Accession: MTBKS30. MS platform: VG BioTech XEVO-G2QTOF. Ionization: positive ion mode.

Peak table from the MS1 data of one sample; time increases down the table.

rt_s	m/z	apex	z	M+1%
726	375.214	1.8e2	-	-
726	338.344	1.7e2	-	-
726	275.122	1.7e2	-	-
726	317.136	1.6e2	-	-
727	541.219	3.5e2	-	-
727	365.171	2.8e2	-	-
727	236.144	2.7e2	-	-
727	235.184	1.6e2	-	-
727	608.301	1.6e2	-	-
728	121.067	2.3e2	-	-
728	391.280	1.5e2	-	-
728	645.247	1.5e2	-	-
729	465.324	7.2e2	-	-
729	466.338	4.5e2	-	-
729	187.124	2.6e2	-	-
729	336.203	1.4e2	-	-
729	289.139	6.1e2	-	-
729	354.406	3.3e2	-	-
729	381.170	2.3e2	-	-
729	338.340	2.2e2	-	-
729	429.247	2.0e2	-	-
729	136.024	1.8e2	-	-
729	102.074	1.4e2	-	-
732	224.166	5.0e2	-	-
732	231.100	3.9e2	-	-
732	273.166	2.2e2	-	-
732	115.085	1.3e2	-	-
733	171.146	3.4e2	-	-
733	233.081	2.5e2	-	-
733	170.098	2.2e2	-	-
733	142.097	1.8e2	-	-
734	527.229	2.7e2	-	-
734	121.065	3.2e2	-	-
734	365.172	2.6e2	-	-
734	509.225	1.8e2	-	-
734	354.213	1.3e2	-	-
735	363.152	2.6e2	-	-
735	275.124	2.2e2	-	-
735	191.962	1.6e2	-	-
735	465.326	1.4e2	-	-
736	335.195	4.4e2	-	-
736	367.189	4.3e2	-	-
736	229.141	1.9e2	-	-
736	235.141	1.7e2	-	-
736	507.212	3.3e2	-	-
736	233.077	3.0e2	-	-
736	593.280	1.3e2	-	-
737	135.082	4.4e2	-	-
737	171.149	4.2e2	-	-
737	353.208	3.0e2	-	-
737	351.202	2.2e2	-	-
737	369.202	1.5e2	-	-
737	254.151	3.4e2	-	-
737	351.183	2.0e2	-	-
737	169.087	2.0e2	-	-
737	251.187	1.6e2	-	-
737	327.192	1.6e2	-	-
737	527.249	1.4e2	-	-
737	336.203	1.4e2	-	-
739	349.176	5.5e2	-	-
739	88.111	2.5e2	-	-
739	541.224	2.4e2	-	-
739	235.183	1.5e2	-	-
740	143.123	1.9e2	-	-
740	234.955	2.1e2	-	-
740	873.185	1.4e2	-	-
740	273.108	1.4e2	-	-
741	130.157	3.5e2	-	-
742	365.166	2.5e2	-	-
742	381.163	2.2e2	-	-
742	200.165	2.2e2	-	-
742	279.098	2.2e2	-	-
742	353.213	1.8e2	-	-
742	233.079	2.7e2	-	-
742	367.182	2.4e2	-	-
742	102.093	1.6e2	-	-
742	129.110	1.5e2	-	-
742	504.312	1.5e2	-	-
743	224.173	1.9e2	-	-
743	129.064	1.6e2	-	-
744	254.156	2.9e2	-	-
744	207.162	2.2e2	-	-
744	236.146	1.8e2	-	-
744	507.220	2.7e2	-	-
745	273.170	2.0e2	-	-
745	187.123	1.5e2	-	-
746	242.282	2.2e2	-	-
746	621.275	1.6e2	-	-
746	504.299	1.5e2	-	-
748	231.098	3.5e2	-	-
748	335.194	3.5e2	-	-
748	236.139	2.1e2	-	-
748	336.047	2.0e2	-	-
748	391.280	1.7e2	-	-
750	559.093	7.8e2	1	33
750	367.187	3.2e2	-	-
750	527.226	3.3e2	-	-
750	560.089	1.7e2	-	-
751	537.168	3.7e2	-	-
751	351.193	3.4e2	-	-
751	507.207	3.1e2	-	-
751	277.104	1.8e2	-	-
751	242.283	1.7e2	-	-
751	415.185	1.5e2	-	-
751	129.107	1.5e2	-	-
751	143.125	1.3e2	-	-
751	354.407	4.3e2	-	-
751	236.962	4.2e2	-	-
751	335.198	4.0e2	-	-
751	70.065	2.1e2	-	-
751	565.145	1.8e2	-	-
751	246.117	1.5e2	-	-
751	191.957	1.5e2	-	-
751	247.110	1.4e2	-	-
751	235.180	1.4e2	-	-
752	558.101	5.7e2	-	-
752	536.165	5.2e2	-	-
752	526.233	4.0e2	-	-
752	171.146	3.1e2	-	-
752	229.142	2.5e2	-	-
752	607.296	2.0e2	-	-
752	284.328	1.9e2	-	-
752	233.073	1.8e2	-	-
752	705.145	1.5e2	-	-
753	124.083	2.6e2	-	-
753	139.914	1.7e2	-	-
753	363.157	1.5e2	-	-
753	381.169	1.4e2	-	-
753	429.006	1.4e2	-	-
753	231.101	3.0e2	-	-
753	284.336	1.5e2	-	-
755	130.159	5.6e2	-	-
755	135.080	4.9e2	-	-
755	234.963	4.7e2	-	-
755	182.191	4.0e2	-	-
755	198.147	2.0e2	-	-
755	206.883	1.9e2	-	-
755	336.204	1.7e2	-	-
756	153.139	8.0e2	-	-
756	559.086	2.8e2	-	-
756	103.957	1.9e2	-	-
756	70.067	1.8e2	-	-
756	541.223	1.8e2	1	35
756	240.158	1.4e2	-	-
757	224.163	6.9e2	-	-
757	289.141	6.7e2	-	-
757	153.136	5.7e2	1	16
757	112.086	5.5e2	-	-
757	349.169	2.8e2	-	-
757	236.149	2.1e2	-	-
757	202.180	2.1e2	-	-
758	254.152	3.6e2	-	-
758	187.124	3.4e2	-	-
758	111.089	2.4e2	-	-
758	504.294	2.2e2	-	-
758	557.105	2.1e2	-	-
758	254.161	2.6e2	-	-
758	235.183	2.5e2	-	-
758	111.021	2.2e2	-	-
758	365.168	1.8e2	-	-
758	187.127	1.7e2	-	-
759	399.195	1.5e2	-	-
760	129.065	2.1e2	-	-
760	251.189	1.6e2	-	-
760	237.148	1.5e2	-	-
760	153.141	2.8e2	-	-
760	541.229	1.6e2	-	-
761	565.155	1.5e2	-	-
763	207.158	2.7e2	-	-
763	367.193	2.6e2	-	-
763	70.065	2.4e2	-	-
763	509.229	1.5e2	-	-
764	171.146	3.0e2	-	-
764	122.925	2.0e2	-	-
765	124.087	5.5e2	-	-
765	507.216	3.9e2	-	-
765	171.149	3.6e2	-	-
765	88.112	3.2e2	-	-
765	102.091	1.5e2	-	-
765	349.181	4.1e2	-	-
766	121.065	5.9e2	-	-
767	163.038	6.6e2	-	-
767	178.991	5.1e2	-	-
767	116.070	4.4e2	-	-
767	121.068	3.9e2	-	-
767	183.962	3.2e2	-	-
767	137.964	2.8e2	-	-
767	153.958	2.7e2	-	-
767	88.076	1.4e2	-	-
767	159.007	1.3e2	-	-
768	188.979	7.1e2	-	-
768	141.958	6.2e2	-	-
768	174.956	5.7e2	-	-
768	114.016	5.3e2	-	-
768	132.531	4.9e2	-	-
768	158.986	4.9e2	-	-
768	231.974	4.4e2	-	-
768	115.962	4.3e2	-	-
768	109.521	4.3e2	-	-
768	89.505	3.4e2	-	-
768	180.005	3.1e2	-	-
768	183.988	2.6e2	-	-
768	98.961	2.3e2	-	-
768	1104.586	1.9e2	-	-
768	226.011	1.8e2	-	-
768	163.044	1.8e2	-	-
769	99.512	4.3e2	-	-
769	157.976	2.5e2	-	-
769	113.517	1.8e2	-	-
771	169.084	3.2e2	-	-
772	196.994	1.7e2	-	-
772	130.008	6.4e2	-	-
772	149.989	6.4e2	-	-
772	130.967	3.7e2	-	-
772	169.089	3.3e2	-	-
772	130.491	1.9e2	-	-
772	169.078	1.7e2	-	-
773	167.998	8.2e2	-	-
773	149.987	6.5e2	-	-
773	166.951	1.7e2	-	-
773	128.956	1.4e2	-	-
773	166.987	2.9e2	-	-
773	125.962	1.9e2	-	-
773	242.987	1.5e2	-	-
773	150.988	1.4e2	-	-
774	174.955	8.0e2	-	-
774	172.956	3.8e2	-	-
774	108.961	3.1e2	-	-
774	89.509	2.0e2	-	-
774	144.986	1.7e2	-	-
774	170.962	1.4e2	-	-
774	125.965	1.7e2	-	-
774	251.913	1.4e2	-	-
774	140.954	2.9e2	-	-
774	356.841	1.9e2	-	-
774	102.015	1.9e2	-	-
774	256.915	7.8e2	1	21
774	229.929	1.9e2	-	-
774	112.516	1.8e2	-	-
774	161.486	1.5e2	-	-
775	249.916	4.3e2	-	-
775	160.983	2.7e2	-	-
775	161.978	2.3e2	-	-
775	127.974	1.4e2	-	-
775	284.910	5.4e2	1	32
775	353.834	2.6e2	-	-
775	166.955	1.6e2	-	-
775	160.980	3.0e2	-	-
775	229.932	1.9e2	-	-
775	190.958	1.8e2	-	-
775	245.877	1.5e2	-	-
776	165.982	7.0e2	-	-
776	144.981	3.2e2	-	-
776	257.930	1.9e2	-	-
776	124.955	1.6e2	-	-
776	111.521	4.6e2	-	-
776	156.990	4.0e2	-	-
776	127.970	1.8e2	-	-
776	146.981	2.5e2	-	-
776	151.982	2.0e2	-	-
776	137.963	1.8e2	-	-
776	147.930	1.7e2	-	-
777	130.049	1.7e2	-	-
777	167.980	1.4e2	-	-
777	283.909	2.1e2	-	-
777	196.992	1.8e2	-	-
777	280.915	1.5e2	-	-
777	223.993	3.8e2	-	-
777	186.985	2.8e2	-	-
778	143.039	5.2e2	-	-
778	102.012	3.5e2	-	-
778	144.985	3.2e2	-	-
778	178.990	2.8e2	-	-
778	147.928	2.0e2	-	-
778	114.015	1.9e2	-	-
778	255.920	1.8e2	-	-
778	156.993	1.8e2	-	-
779	126.971	6.6e2	-	-
779	239.890	1.4e2	-	-
780	110.520	5.5e2	-	-
780	282.914	3.3e2	-	-
780	113.019	2.5e2	-	-
780	139.962	2.2e2	-	-
781	169.976	6.4e2	-	-
781	113.015	2.3e2	-	-
782	186.978	3.7e2	-	-
782	180.991	2.1e2	-	-
783	98.511	3.9e2	-	-
783	183.984	3.2e2	-	-
783	109.022	2.8e2	-	-
783	195.989	2.8e2	-	-
783	168.000	1.8e2	-	-
783	154.964	4.0e2	-	-
783	223.987	2.7e2	-	-
783	155.990	2.4e2	-	-
783	190.956	1.5e2	-	-
783	97.965	1.5e2	-	-
783	234.957	1.4e2	-	-
784	90.007	2.0e2	-	-
784	170.965	1.6e2	-	-
785	202.951	6.7e2	-	-
785	169.964	6.1e2	-	-
785	180.987	1.9e2	-	-
785	114.970	1.7e2	-	-
785	149.932	1.5e2	-	-
786	208.941	1.5e2	-	-
786	91.507	1.4e2	-	-
786	110.522	3.7e2	-	-
786	347.870	1.5e2	-	-
788	210.928	1.3e2	-	-
789	128.969	2.4e2	-	-
789	141.982	1.9e2	-	-
789	199.989	5.0e2	-	-
789	158.005	4.7e2	-	-
789	111.983	1.9e2	-	-
790	114.973	1.6e2	-	-
791	138.480	2.2e2	-	-
791	147.969	1.5e2	-	-
791	303.878	1.3e2	-	-
792	97.967	2.5e2	-	-
792	200.975	1.4e2	-	-
792	160.965	1.5e2	-	-
793	117.934	1.6e2	-	-
795	156.965	3.8e2	-	-
795	210.923	2.0e2	-	-
795	208.946	1.8e2	-	-
795	149.928	1.4e2	-	-
796	259.897	1.4e2	-	-
796	139.985	1.3e2	-	-
797	258.891	2.4e2	-	-
797	234.952	2.0e2	-	-
797	89.939	1.4e2	-	-
797	154.993	3.0e2	-	-
797	96.955	1.9e2	-	-
797	96.965	1.6e2	-	-
799	159.964	5.3e2	-	-
799	186.983	2.5e2	-	-
799	112.957	1.8e2	-	-
799	304.889	1.4e2	-	-
800	258.886	3.6e2	-	-
800	144.987	1.5e2	-	-
800	102.013	2.5e2	-	-
801	117.931	1.6e2	-	-
801	180.988	1.4e2	-	-
802	143.962	6.4e2	-	-
802	96.961	4.0e2	-	-
802	117.938	2.5e2	-	-
802	187.955	1.8e2	-	-
802	154.985	1.7e2	-	-
802	303.885	1.6e2	-	-
802	154.968	2.7e2	-	-
802	169.979	1.8e2	-	-
803	145.930	1.9e2	-	-
803	143.038	1.5e2	-	-
803	276.893	1.3e2	-	-
805	143.959	5.3e2	-	-
805	241.885	2.3e2	-	-
805	161.970	1.6e2	-	-
805	140.996	2.0e2	-	-
806	114.972	2.0e2	-	-
807	184.963	1.8e2	-	-
807	107.948	1.6e2	-	-
808	142.961	4.8e2	-	-
809	163.939	4.8e2	-	-
809	97.969	4.3e2	-	-
809	154.993	2.2e2	-	-
809	107.952	1.8e2	-	-
809	169.968	1.7e2	-	-
809	145.954	2.1e2	-	-
809	131.968	2.1e2	-	-
810	139.965	4.5e2	-	-
810	156.963	2.8e2	-	-
813	193.926	1.5e2	-	-
813	145.958	2.0e2	-	-
813	154.984	1.5e2	-	-
814	142.964	4.3e2	-	-
815	235.873	1.4e2	-	-
815	258.893	2.1e2	-	-
815	161.974	1.4e2	-	-
815	130.007	2.4e2	-	-
816	140.997	1.5e2	-	-
816	241.885	1.7e2	-	-
818	145.952	1.4e2	-	-
818	164.946	2.7e2	-	-
818	96.958	1.5e2	-	-
818	154.989	1.4e2	-	-
819	258.882	2.0e2	-	-
819	146.944	1.7e2	-	-
819	202.952	1.5e2	-	-
819	96.961	3.4e2	-	-
819	142.960	5.8e2	-	-
819	107.951	4.2e2	-	-
819	145.956	1.7e2	-	-
820	186.980	1.3e2	-	-
821	139.963	5.5e2	-	-
821	156.965	2.8e2	-	-
821	235.869	1.6e2	-	-
822	117.933	4.6e2	-	-
822	145.930	4.3e2	-	-
822	161.970	1.7e2	-	-
